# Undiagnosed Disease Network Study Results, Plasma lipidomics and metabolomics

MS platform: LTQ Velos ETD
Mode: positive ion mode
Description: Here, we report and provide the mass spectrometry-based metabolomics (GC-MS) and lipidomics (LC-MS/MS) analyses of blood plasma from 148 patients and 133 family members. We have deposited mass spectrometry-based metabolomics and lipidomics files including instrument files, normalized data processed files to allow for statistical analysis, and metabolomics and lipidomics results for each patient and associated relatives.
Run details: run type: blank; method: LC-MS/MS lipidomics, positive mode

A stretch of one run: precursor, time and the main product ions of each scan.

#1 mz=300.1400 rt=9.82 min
89.0444 <33>
123.1591 <38>
131.1213 <14>
167.9686 <26>
197.1686 <15>
213.9901 <71>
214.8926 <35>
218.2293 <11>
219.0551 <30>
226.0077 <16>
240.0266 <24>
242.1765 <30>
258.1494 <29>
272.9434 <18>
283.2886 <100>

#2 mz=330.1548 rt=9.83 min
145.1045 <7>
186.0582 <12>
258.0978 <1>
330.1555 <100>

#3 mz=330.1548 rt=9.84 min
129.0229 <14>
145.0891 <19>
186.0907 <90>
187.0338 <12>
211.1036 <15>
242.9189 <11>
244.2344 <13>
245.1038 <13>
248.0988 <13>
255.1745 <10>
270.2622 <24>
271.3209 <32>
272.0492 <15>
285.2726 <17>
288.9679 <15>
308.2683 <12>
312.1920 <100>
313.2455 <31>

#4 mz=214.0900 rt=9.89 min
143.1103 <4>
153.0963 <6>
154.1913 <10>
155.1517 <32>
156.1232 <23>
160.0744 <4>
168.1755 <37>
172.1591 <18>
173.1475 <39>
174.2040 <8>
176.0150 <4>
178.9613 <20>
196.1897 <100>

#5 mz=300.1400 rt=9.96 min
93.1104 <7>
121.1233 <10>
160.0606 <11>
164.1364 <7>
199.0898 <23>
204.2487 <37>
215.0902 <18>
225.1672 <21>
240.0118 <62>
242.2141 <25>
244.2904 <5>
256.9335 <5>
259.0367 <19>
264.2169 <18>
268.2947 <9>
270.0340 <6>
282.2244 <100>
283.1619 <29>

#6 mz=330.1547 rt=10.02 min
145.1044 <7>
186.0581 <13>
258.0979 <1>
330.1552 <100>

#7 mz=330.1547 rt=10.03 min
118.1252 <10>
137.1071 <13>
145.0449 <41>
186.0379 <48>
187.0651 <10>
248.1078 <27>
253.9207 <31>
256.2669 <9>
258.1508 <15>
268.1936 <32>
269.2125 <15>
270.2669 <21>
272.1394 <31>
289.0428 <23>
301.1936 <9>
311.3449 <51>
312.3120 <100>
313.1567 <28>

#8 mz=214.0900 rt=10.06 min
88.0935 <7>
123.1409 <8>
141.0063 <17>
155.1505 <44>
156.1427 <14>
157.1575 <38>
157.9758 <12>
168.1993 <100>
172.1756 <14>
173.0466 <68>
195.1135 <12>
196.1032 <24>
196.9877 <17>

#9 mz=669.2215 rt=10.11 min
281.2528 <13>
535.0576 <12>
553.0608 <9>
583.2588 <11>
584.1568 <10>
587.1119 <100>
588.0013 <11>
606.2912 <10>
609.1724 <48>
610.2051 <10>
611.2839 <30>
625.8241 <10>
633.3010 <16>
650.5566 <22>
651.4907 <62>
652.5795 <35>
660.1151 <39>
661.4121 <10>

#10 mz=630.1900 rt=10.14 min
207.0868 <11>
223.0399 <42>
224.1044 <16>
225.0762 <19>
355.1406 <11>
356.1522 <10>
357.1560 <22>
371.1227 <45>
372.0951 <37>
373.1228 <100>
445.0098 <9>
446.0735 <13>
447.1294 <33>
548.8239 <11>
594.7230 <13>
595.3231 <38>
612.8257 <39>
621.4961 <10>

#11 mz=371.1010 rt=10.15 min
149.0447 <6>
266.9988 <100>
281.0506 <13>
285.0095 <69>
311.2941 <8>
339.0374 <5>
355.0699 <84>

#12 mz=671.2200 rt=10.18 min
283.3140 <28>
457.3356 <14>
462.8051 <18>
536.2161 <16>
556.5624 <27>
573.3969 <40>
589.0271 <92>
591.2103 <20>
611.2474 <56>
612.9994 <26>
635.4125 <26>
639.0401 <14>
643.5948 <24>
646.4214 <45>
653.2332 <100>
654.4127 <75>
658.1260 <67>
662.3362 <25>

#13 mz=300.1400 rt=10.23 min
91.1080 <7>
106.0651 <8>
107.0836 <7>
135.9278 <17>
151.9471 <12>
168.1714 <49>
199.2070 <15>
210.9512 <20>
215.0904 <11>
239.9871 <70>
242.1381 <100>
244.0420 <8>
249.8875 <17>
258.1208 <10>
259.0342 <31>
264.1437 <15>
282.2388 <91>
283.3299 <36>

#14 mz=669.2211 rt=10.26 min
254.1414 <11>
281.2993 <13>
405.7731 <10>
569.3443 <16>
584.5244 <12>
587.1396 <100>
588.2527 <42>
598.0042 <10>
609.1798 <31>
611.0456 <48>
612.2037 <12>
624.8614 <18>
630.3881 <10>
651.1886 <75>
652.1035 <27>
652.8385 <11>
660.1360 <35>
661.5610 <21>

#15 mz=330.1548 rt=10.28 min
145.1043 <8>
186.0580 <12>
258.0977 <1>
330.1551 <100>

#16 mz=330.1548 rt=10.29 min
139.1668 <7>
145.0945 <25>
186.1235 <36>
187.1732 <8>
213.2430 <13>
215.1905 <6>
244.9291 <12>
253.0077 <19>
255.2212 <9>
256.0415 <6>
258.2549 <7>
271.1475 <6>
272.1998 <39>
289.1091 <9>
294.2600 <9>
311.2502 <13>
312.3133 <100>
313.2227 <23>

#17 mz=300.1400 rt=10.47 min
58.9313 <32>
83.1022 <16>
168.0192 <12>
199.2074 <6>
240.0009 <100>
241.0128 <72>
242.2859 <36>
243.0418 <15>
259.1026 <8>

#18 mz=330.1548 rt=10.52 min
145.1044 <10>
186.0582 <18>
258.0978 <2>
330.1554 <100>

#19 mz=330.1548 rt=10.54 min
145.1008 <19>
186.1218 <54>
245.0874 <27>
247.9575 <20>
249.0669 <10>
251.2339 <9>
258.2289 <20>
267.2926 <11>
268.2812 <21>
269.1569 <20>
270.0638 <17>
272.3156 <26>
294.1663 <10>
295.1639 <12>
311.2875 <31>
312.3740 <100>
313.2137 <24>
320.7902 <11>

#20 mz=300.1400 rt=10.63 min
81.1029 <9>
95.1022 <7>
126.9959 <6>
128.9274 <6>
143.1737 <6>
150.9241 <6>
168.1076 <6>
203.1400 <9>
219.1060 <16>
240.0641 <82>
241.1181 <10>
242.2926 <6>
256.9533 <7>
258.1575 <12>
259.0329 <23>
282.1536 <100>
283.1431 <66>

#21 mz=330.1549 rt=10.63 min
145.1045 <8>
186.0583 <13>
258.0978 <1>
330.1556 <100>

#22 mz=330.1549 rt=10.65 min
182.0944 <14>
186.1318 <81>
187.0923 <13>
244.9592 <14>
248.0468 <27>
253.0266 <13>
256.1872 <12>
258.2140 <23>
259.1000 <21>
269.2120 <26>
270.0593 <46>
271.1153 <13>
272.3223 <43>
288.8799 <15>
296.9749 <14>
311.3003 <45>
312.3123 <100>
313.1082 <44>

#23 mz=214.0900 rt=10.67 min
57.9947 <12>
72.0401 <8>
114.1527 <12>
128.1026 <7>
131.1186 <9>
146.0227 <15>
154.1785 <7>
156.0706 <7>
158.0937 <34>
168.1224 <21>
169.0764 <12>
183.0164 <11>
184.9554 <7>
197.2456 <100>

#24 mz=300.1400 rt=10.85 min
145.0029 <10>
156.1775 <6>
167.9868 <12>
188.1108 <6>
214.9451 <17>
240.1297 <84>
241.1375 <10>
242.0678 <31>
243.0130 <10>
246.2063 <6>
254.1688 <6>
258.9684 <24>
262.8084 <7>
268.1110 <4>
270.0003 <7>
282.1414 <100>
283.2458 <47>

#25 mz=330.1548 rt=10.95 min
129.0157 <13>
145.1419 <11>
165.0832 <10>
186.1237 <68>
213.1405 <9>
217.2137 <15>
244.9572 <17>
247.9924 <18>
258.0030 <10>
267.1526 <12>
268.3084 <27>
270.1932 <18>
272.3232 <25>
273.1643 <16>
288.7774 <20>
311.3795 <53>
312.2327 <100>
313.1725 <36>

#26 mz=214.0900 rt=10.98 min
84.1198 <20>
97.1077 <5>
128.1187 <8>
131.0839 <42>
139.1516 <42>
152.1955 <5>
153.9938 <20>
155.1577 <26>
156.0800 <17>
158.1518 <25>
172.9854 <42>
191.0859 <15>
196.1985 <100>
197.1830 <56>

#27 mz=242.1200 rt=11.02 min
71.0185 <8>
99.0294 <14>
124.1426 <10>
124.9989 <6>
130.1131 <13>
182.2056 <100>
184.1816 <7>
196.2458 <33>
197.1349 <9>
198.0482 <14>
200.1138 <31>
201.0580 <15>
205.1791 <8>
206.0345 <21>
222.0007 <7>
223.2381 <19>
224.2349 <68>
225.1562 <34>

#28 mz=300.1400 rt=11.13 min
100.0743 <12>
168.0582 <31>
192.2128 <11>
199.1542 <28>
240.0410 <50>
258.2101 <92>
268.9802 <20>
272.0273 <33>
283.0978 <100>

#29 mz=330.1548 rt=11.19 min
118.9988 <12>
128.9591 <12>
145.0211 <16>
185.9995 <100>
197.1186 <17>
211.0887 <18>
213.1195 <12>
245.0665 <21>
247.9421 <12>
256.2151 <17>
268.2686 <46>
270.1899 <17>
272.1110 <21>
283.1975 <18>
295.0612 <12>
311.2198 <16>
312.1812 <81>
313.1738 <62>

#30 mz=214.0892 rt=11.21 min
97.1273 <22>
128.1439 <8>
154.0511 <30>
155.1407 <20>
170.0741 <7>
172.9249 <100>
196.1779 <40>
197.2059 <15>

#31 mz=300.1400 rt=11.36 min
93.1191 <6>
135.0206 <10>
168.1791 <20>
199.2382 <24>
214.8300 <8>
237.2715 <6>
240.0882 <23>
241.0076 <11>
243.2978 <17>
256.8341 <9>
272.2598 <6>
279.9421 <8>
283.2941 <100>
291.9920 <8>

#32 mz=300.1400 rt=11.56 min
117.0501 <19>
167.1360 <26>
170.0603 <12>
214.9206 <34>
218.9486 <10>
224.8465 <28>
239.9860 <95>
241.8338 <8>
254.2958 <12>
256.1577 <37>
259.1853 <12>
263.8539 <12>
282.3037 <80>
283.2393 <100>

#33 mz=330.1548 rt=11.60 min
186.1283 <88>
187.0878 <15>
207.1250 <12>
213.2574 <20>
245.0955 <14>
251.0358 <10>
252.2815 <15>
253.9964 <14>
256.2516 <14>
269.3129 <22>
270.2599 <28>
272.1800 <47>
285.9455 <10>
295.2675 <13>
298.1667 <17>
311.3101 <49>
312.2943 <100>
313.2415 <37>

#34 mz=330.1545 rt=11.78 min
73.0599 <17>
129.0776 <10>
178.1110 <11>
186.0639 <100>
187.1288 <23>
213.2404 <17>
244.9214 <16>
248.0328 <18>
252.2747 <12>
254.0013 <14>
255.1014 <9>
268.2953 <30>
272.2401 <44>
285.9368 <15>
288.1933 <12>
311.3162 <52>
312.3102 <66>
313.1128 <19>

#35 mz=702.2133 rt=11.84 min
133.0859 <8>
149.0441 <7>
194.1851 <5>
223.0639 <31>
225.0405 <5>
242.7563 <4>
266.9985 <18>
281.0513 <34>
285.0097 <12>
299.0615 <9>
341.0184 <43>
355.0699 <100>
359.0308 <17>
429.0918 <7>
484.1843 <4>

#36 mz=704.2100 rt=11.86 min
223.0923 <19>
297.0571 <11>
355.1530 <19>
357.1370 <18>
371.1468 <32>
372.1209 <16>
373.0781 <31>
429.2248 <31>
430.1864 <16>
431.0659 <47>
445.2076 <33>
446.2910 <27>
447.1559 <84>
653.1339 <14>
669.0859 <100>
686.7261 <17>
695.0320 <11>
695.7458 <19>

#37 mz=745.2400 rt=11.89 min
243.0397 <5>
309.2941 <6>
313.3553 <6>
329.4104 <6>
464.4294 <6>
540.2608 <8>
558.5043 <5>
567.3586 <8>
647.5632 <10>
657.1959 <5>
660.1052 <18>
662.9088 <23>
670.8234 <9>
685.3474 <42>
709.1282 <17>
710.1766 <6>
727.6294 <100>
728.6476 <17>

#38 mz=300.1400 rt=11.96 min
106.0746 <28>
139.9437 <12>
173.1626 <39>
199.0776 <16>
215.0385 <24>
217.7703 <48>
222.1549 <25>
232.0846 <17>
240.1904 <34>
240.9719 <52>
255.9160 <16>
265.1560 <14>
267.3339 <20>
268.2317 <33>
270.1796 <15>
272.2693 <13>
282.2261 <100>
283.2487 <97>

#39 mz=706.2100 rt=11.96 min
223.1402 <20>
356.2355 <19>
357.1396 <28>
373.1481 <36>
431.1444 <44>
433.1472 <30>
447.1078 <38>
449.1549 <42>
465.2799 <27>
547.1890 <25>
621.2413 <46>
645.8683 <21>
647.0223 <21>
662.2718 <26>
670.0487 <33>
671.2564 <100>
688.3363 <52>
689.6225 <54>

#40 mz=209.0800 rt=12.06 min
149.0075 <100>
167.0333 <49>
191.0121 <80>

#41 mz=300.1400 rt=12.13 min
108.1231 <11>
114.0173 <20>
149.0023 <5>
170.0813 <14>
185.1071 <15>
186.0600 <16>
239.9162 <48>
242.1951 <6>
255.3114 <26>
256.0890 <9>
259.0387 <13>
259.8582 <7>
270.0833 <51>
272.2670 <27>
282.1899 <68>
283.3423 <100>

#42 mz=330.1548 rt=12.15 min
145.1354 <45>
147.0117 <18>
181.0870 <16>
185.0722 <12>
186.1070 <75>
244.9730 <17>
254.0214 <16>
255.2210 <24>
258.0694 <18>
268.2918 <17>
269.2677 <34>
270.2422 <32>
271.0430 <12>
272.2095 <34>
289.2225 <21>
293.9735 <15>
312.2686 <100>
313.2120 <41>

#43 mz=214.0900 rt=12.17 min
99.1368 <19>
99.9217 <10>
106.1168 <10>
116.0829 <9>
125.1461 <20>
157.1602 <37>
158.1728 <10>
168.1774 <50>
169.1495 <5>
172.2043 <46>
173.1411 <14>
179.1985 <16>
195.1743 <7>
196.1851 <100>
197.1341 <10>

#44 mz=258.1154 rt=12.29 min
135.1207 <6>
172.0768 <14>
180.0990 <14>
186.0440 <18>
194.9513 <7>
197.0016 <12>
198.0782 <12>
199.0709 <26>
200.1280 <37>
214.2551 <6>
216.1590 <5>
217.0135 <36>
222.1590 <12>
239.2246 <4>
240.2549 <56>
241.2099 <100>

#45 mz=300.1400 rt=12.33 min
84.0460 <5>
106.1386 <17>
148.9783 <10>
185.2195 <11>
199.0983 <15>
200.1954 <8>
218.0317 <14>
219.1116 <4>
239.0970 <17>
240.1370 <6>
242.1158 <16>
259.0043 <5>
282.3258 <7>
283.1779 <100>
284.1086 <9>

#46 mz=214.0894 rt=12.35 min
88.0493 <7>
126.0774 <11>
128.0997 <5>
137.9933 <24>
145.1690 <4>
154.1696 <31>
158.1135 <88>
168.0820 <76>
173.1290 <41>
196.1411 <100>
197.2164 <95>

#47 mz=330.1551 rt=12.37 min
186.1044 <100>
211.0883 <14>
213.0387 <14>
248.0166 <40>
253.0593 <11>
255.1838 <24>
256.2389 <15>
259.1549 <11>
268.2984 <17>
270.2275 <31>
271.2830 <19>
272.0982 <19>
281.2744 <19>
286.1212 <14>
294.9380 <14>
311.3561 <34>
312.2635 <25>
313.2048 <17>

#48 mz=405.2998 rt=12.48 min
128.9535 <20>
149.0235 <100>
164.9204 <19>
322.9065 <5>

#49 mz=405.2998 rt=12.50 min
85.1086 <31>
99.1301 <22>
113.1187 <63>
127.0779 <52>
141.1005 <27>
148.9811 <44>
247.0113 <49>
261.1815 <100>
265.2239 <16>
275.1068 <96>
279.1765 <16>
289.1460 <47>
293.1163 <18>
322.9899 <23>
344.3914 <8>
345.1412 <19>
347.0843 <13>
387.3474 <29>

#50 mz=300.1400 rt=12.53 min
128.8930 <19>
145.9732 <14>
214.9406 <42>
240.0229 <33>
240.9288 <16>
254.8620 <28>
256.8867 <49>
259.1164 <40>
271.2922 <10>
282.1117 <100>
283.0829 <35>
292.1921 <66>

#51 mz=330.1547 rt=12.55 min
128.9316 <13>
145.1358 <20>
181.1396 <15>
183.1336 <14>
186.0717 <100>
244.9980 <25>
252.0536 <20>
254.0949 <12>
258.1725 <21>
267.3069 <13>
270.1959 <18>
271.0852 <13>
272.1854 <41>
273.2943 <17>
294.0320 <15>
311.3407 <35>
312.2610 <64>
313.2108 <56>

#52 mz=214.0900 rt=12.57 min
86.0295 <9>
88.0278 <6>
131.0004 <15>
137.0125 <5>
153.1093 <37>
154.0063 <13>
155.2047 <69>
157.0166 <4>
172.8599 <100>
178.1150 <8>

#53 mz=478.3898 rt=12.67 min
128.9535 <19>
164.9202 <11>
167.9935 <100>
169.9894 <5>
262.9803 <5>
277.2179 <5>
334.8668 <6>
338.9688 <4>
358.1554 <6>
460.2337 <13>

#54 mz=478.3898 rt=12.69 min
168.0045 <15>
327.2657 <8>
361.1958 <7>
393.0644 <13>
394.1077 <8>
396.2058 <7>
397.0040 <12>
418.0380 <25>
419.0772 <21>
420.0836 <14>
420.9991 <20>
433.4618 <5>
437.0050 <6>
446.1168 <5>
455.8762 <8>
460.2240 <100>
461.2064 <31>
470.4440 <10>

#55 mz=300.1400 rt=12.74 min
106.1303 <12>
107.9481 <25>
126.9327 <24>
168.1223 <56>
181.0801 <49>
188.2398 <40>
200.1091 <29>
204.8753 <23>
214.9492 <39>
225.1415 <28>
240.0820 <71>
241.8390 <100>
256.2166 <8>
258.9374 <74>
268.1144 <24>
272.2613 <60>
282.3200 <75>
283.0426 <41>

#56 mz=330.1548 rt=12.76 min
135.9363 <20>
145.1382 <13>
186.1158 <80>
203.1970 <14>
210.9227 <18>
213.1824 <21>
217.1674 <13>
248.1386 <20>
254.0840 <29>
258.0533 <28>
269.2686 <15>
270.2500 <52>
271.1328 <28>
272.2660 <40>
274.1599 <20>
289.1169 <21>
312.3218 <100>
313.1774 <56>

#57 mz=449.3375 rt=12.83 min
141.0845 <19>
282.3248 <17>
290.1474 <16>
291.0920 <11>
332.9434 <11>
363.9850 <15>
364.9205 <26>
366.9621 <49>
386.9323 <12>
389.1888 <50>
390.0655 <43>
391.0165 <36>
391.9120 <14>
404.9413 <21>
405.6902 <15>
431.3561 <100>
432.4777 <21>
433.2457 <15>

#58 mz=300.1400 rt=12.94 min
81.1112 <18>
123.8926 <41>
131.1669 <43>
145.0864 <45>
156.9955 <49>
184.9335 <22>
192.1646 <18>
199.2523 <39>
225.1489 <21>
240.2224 <100>
242.0392 <44>
246.9974 <29>
251.3131 <34>
259.2087 <60>
266.1859 <72>
272.1796 <61>
282.2466 <24>
283.2803 <25>

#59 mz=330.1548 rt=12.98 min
128.9321 <20>
139.0828 <22>
186.1245 <100>
187.0558 <32>
213.1345 <40>
248.1651 <19>
250.9854 <19>
253.3034 <20>
253.9206 <24>
258.1447 <70>
268.2664 <67>
270.0930 <38>
272.2455 <50>
288.8889 <64>
295.0986 <29>
311.2740 <49>
312.2629 <98>
313.1262 <55>

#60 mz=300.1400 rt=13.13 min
81.0115 <13>
128.9895 <14>
138.0822 <14>
156.2034 <9>
191.1098 <19>
243.7582 <53>
258.7785 <16>
271.3048 <17>
282.3002 <100>
283.2406 <24>

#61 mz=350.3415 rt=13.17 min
112.1189 <5>
143.0625 <8>
144.1822 <7>
168.2017 <7>
171.1677 <100>
182.1676 <5>
210.2258 <6>
218.1324 <99>
266.1732 <8>
332.3046 <10>

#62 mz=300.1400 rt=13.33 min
89.1179 <12>
111.0963 <7>
171.2073 <15>
199.9892 <8>
215.0917 <31>
225.1609 <9>
239.8187 <39>
241.8390 <33>
258.8337 <8>
264.2701 <10>
266.2189 <7>
270.0326 <18>
282.1796 <100>
283.1812 <79>
291.7469 <61>

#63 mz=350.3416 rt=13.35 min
86.1082 <36>
143.1053 <5>
144.1324 <7>
171.1044 <100>
196.0083 <5>
218.1757 <89>
252.3008 <5>
294.2917 <8>
332.3106 <5>

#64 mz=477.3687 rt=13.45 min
128.9533 <76>
164.9206 <100>
167.9934 <61>
168.9953 <20>
171.0172 <18>
200.8468 <14>
282.3232 <17>
301.2106 <18>
309.2452 <21>
346.7881 <15>
357.1481 <74>

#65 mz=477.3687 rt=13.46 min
310.2379 <4>
326.2268 <6>
357.1910 <4>
361.0499 <4>
377.2976 <4>
389.1725 <4>
391.8502 <6>
392.9291 <8>
417.0741 <20>
418.2439 <6>
419.0497 <15>
432.5261 <6>
434.0182 <6>
445.3200 <6>
458.7493 <15>
459.4201 <31>
460.3012 <100>
468.6517 <4>

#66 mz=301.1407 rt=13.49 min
136.9767 <7>
171.1668 <9>
189.1214 <4>
203.1560 <11>
213.0392 <7>
219.1265 <8>
240.7411 <100>
243.0147 <8>
245.1923 <15>
255.2994 <11>
257.1286 <9>
258.9452 <11>
281.9737 <5>
283.2915 <23>
284.1792 <12>

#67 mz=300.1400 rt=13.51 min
80.9801 <8>
185.0542 <17>
186.1818 <25>
202.2437 <8>
217.9395 <5>
233.8465 <16>
240.0126 <44>
256.0361 <42>
258.3241 <24>
259.0131 <10>
269.8548 <6>
282.0242 <100>
283.2588 <40>

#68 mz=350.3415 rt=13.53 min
112.0918 <6>
144.1221 <5>
171.1175 <100>
196.1380 <7>
210.2062 <4>
218.1437 <87>

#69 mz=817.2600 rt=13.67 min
309.1857 <5>
385.3340 <8>
428.4250 <7>
441.4031 <5>
547.3372 <6>
579.7534 <4>
675.6659 <5>
711.7256 <7>
727.7892 <5>
732.1815 <8>
735.8466 <6>
754.4619 <5>
756.9952 <14>
759.7562 <6>
764.5688 <4>
798.7954 <14>
799.6652 <100>
800.7527 <51>

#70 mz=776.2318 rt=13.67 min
147.0655 <9>
149.0446 <12>
207.0323 <7>
223.0636 <24>
225.0426 <5>
266.9988 <27>
281.0510 <45>
285.0101 <17>
299.0615 <17>
341.0177 <51>
355.0699 <100>
359.0279 <17>
371.1017 <6>
415.0398 <5>
429.0893 <9>

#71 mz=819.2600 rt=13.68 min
264.9730 <28>
283.1054 <19>
319.2933 <14>
585.2650 <19>
609.4516 <20>
614.5215 <31>
663.2506 <18>
674.3501 <17>
677.5558 <22>
701.5264 <22>
725.0232 <26>
734.1846 <32>
737.1108 <49>
759.5156 <32>
780.9575 <19>
783.3065 <18>
800.6109 <100>
801.6440 <56>

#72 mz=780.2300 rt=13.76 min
281.0012 <11>
283.0197 <17>
357.1817 <10>
358.0781 <8>
372.1922 <10>
373.1646 <13>
431.0869 <14>
433.0700 <9>
447.1072 <16>
449.2285 <14>
505.1663 <24>
506.1522 <20>
507.1696 <37>
523.1796 <8>
743.2952 <8>
744.3768 <21>
745.1992 <100>
763.6221 <12>

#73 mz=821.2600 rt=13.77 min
430.5023 <21>
635.5865 <23>
659.1736 <14>
690.6978 <21>
705.5964 <17>
710.6112 <24>
733.7634 <20>
736.4675 <23>
738.9570 <23>
743.5965 <16>
759.6613 <27>
761.2360 <100>
777.4069 <24>
785.4766 <32>
791.1055 <14>
794.2202 <16>
802.8491 <35>
803.7285 <64>

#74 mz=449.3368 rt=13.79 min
100.1205 <27>
128.9536 <100>
153.9099 <28>
167.8282 <26>
172.8511 <26>
228.0926 <28>
232.9794 <23>
292.8938 <28>
414.7138 <29>
